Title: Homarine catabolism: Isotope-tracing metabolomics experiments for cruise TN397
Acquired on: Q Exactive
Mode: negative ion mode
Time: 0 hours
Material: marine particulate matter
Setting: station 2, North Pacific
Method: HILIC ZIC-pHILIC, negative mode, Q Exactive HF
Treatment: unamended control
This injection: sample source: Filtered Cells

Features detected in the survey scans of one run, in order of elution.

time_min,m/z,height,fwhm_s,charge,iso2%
13.96,121.059,5.0e4,11,-,-
13.98,122.035,4.3e5,26,-,-
13.98,86.024,4.0e5,204,-,-
13.98,97.040,3.1e5,69,-,-
13.98,93.008,2.6e5,13,-,-
13.98,69.008,1.8e5,43,-,-
13.98,172.062,1.4e5,20,-,-
13.98,133.040,1.4e5,21,-,-
13.98,152.046,1.2e5,42,-,-
13.98,137.046,7.8e4,14,-,-
13.98,256.947,5.8e4,67,-,-
13.98,162.030,4.5e4,15,-,-
13.98,125.071,4.5e4,41,-,-
13.98,180.077,4.0e4,18,-,-
13.99,61.027,7.5e4,11,-,-
13.99,151.062,6.3e4,17,-,-
13.99,228.089,6.2e4,21,-,-
13.99,156.942,5.4e4,17,-,-
13.99,84.044,4.7e4,51,-,-
13.99,61.043,4.6e4,31,-,-
14.01,61.001,2.3e5,11,-,-
14.01,61.006,1.1e5,6,-,-
14.01,93.000,4.8e4,35,-,-
14.01,117.091,4.4e4,40,-,-
14.01,174.974,4.1e4,11,-,-
14.03,61.996,4.6e5,6,-,-
14.03,194.906,4.6e4,8,-,-
14.03,132.029,4.6e4,16,-,-
14.04,76.990,3.6e5,139,-,-
14.04,76.987,2.3e5,11,-,-
14.04,191.975,8.4e4,64,-,-
14.04,94.004,8.4e4,29,-,-
14.04,79.029,7.4e4,46,-,-
14.04,225.089,6.1e4,23,-,-
14.04,154.061,5.6e4,17,-,-
14.04,148.062,4.9e4,20,-,-
14.04,172.070,4.1e4,6,-,-
14.06,108.019,2.7e5,8,-,-
14.06,125.035,2.1e5,70,-,-
14.06,121.040,1.8e5,11,-,-
14.06,137.035,1.4e5,126,-,-
14.06,146.054,7.3e4,31,-,-
14.06,126.030,7.2e4,5,-,-
14.06,117.020,6.8e4,10,-,-
14.06,203.093,6.6e4,49,-,-
14.06,183.067,6.1e4,40,-,-
14.06,147.030,6.1e4,27,-,-
14.06,123.030,5.3e4,15,-,-
14.06,119.035,5.0e4,21,-,-
14.06,83.993,4.3e4,18,-,-
14.06,96.019,4.1e4,40,-,-
14.06,150.959,4.1e4,14,-,-
14.07,61.036,8.8e4,18,-,-
14.07,117.045,5.4e4,31,-,-
14.10,115.050,6.0e4,40,-,-
14.10,177.041,4.5e4,18,-,-
14.13,61.017,3.7e5,6,-,-
14.13,190.974,1.6e5,91,-,-
14.13,101.023,1.1e5,30,-,-
14.13,176.082,5.1e4,6,-,-
14.15,210.078,4.4e4,6,-,-
14.16,206.952,9.4e4,36,-,-
14.18,116.928,1.5e5,26,-,-
14.20,200.986,1.0e5,11,-,-
14.21,107.024,2.1e5,6,-,-
14.21,129.030,6.9e4,8,-,-
14.23,134.981,1.4e5,22,-,-
14.23,126.030,4.1e4,11,-,-
14.26,168.981,1.1e5,11,-,-
14.27,75.993,3.1e5,128,-,-
14.27,107.024,2.0e5,19,-,-
14.27,156.056,4.6e4,23,-,-
14.29,122.035,2.7e5,7,-,-
14.29,142.040,5.4e4,18,-,-
14.30,151.051,4.4e4,22,-,-
14.32,214.080,5.9e4,53,-,-
14.32,259.023,5.5e4,19,-,-
14.32,191.057,4.1e4,13,-,-
14.33,61.004,9.4e4,13,-,-
14.37,223.046,8.2e4,9,-,-
14.38,94.956,4.6e4,9,-,-
14.38,227.058,4.3e4,16,-,-
14.40,133.984,1.3e5,89,-,-
14.40,171.138,4.9e4,11,-,-
14.41,148.961,1.8e5,102,-,-
14.41,192.972,8.7e4,54,-,-
14.41,208.950,4.6e4,11,-,-
14.46,96.959,4.3e5,5,-,-
14.47,228.070,4.1e4,24,-,-
14.50,116.928,1.2e5,15,-,-
14.52,61.001,2.7e5,10,-,-
14.54,143.107,1.6e5,224,-,-
14.55,118.941,3.0e5,4,-,-
14.60,218.893,3.8e5,7,-,-
14.64,81.952,3.8e5,15,-,-
14.64,294.891,3.5e5,6,-,-
14.66,88.003,3.5e5,30,-,-
14.67,505.856,4.6e5,15,-,-
14.67,226.054,3.7e5,12,-,-
14.75,96.934,2.9e5,8,-,-
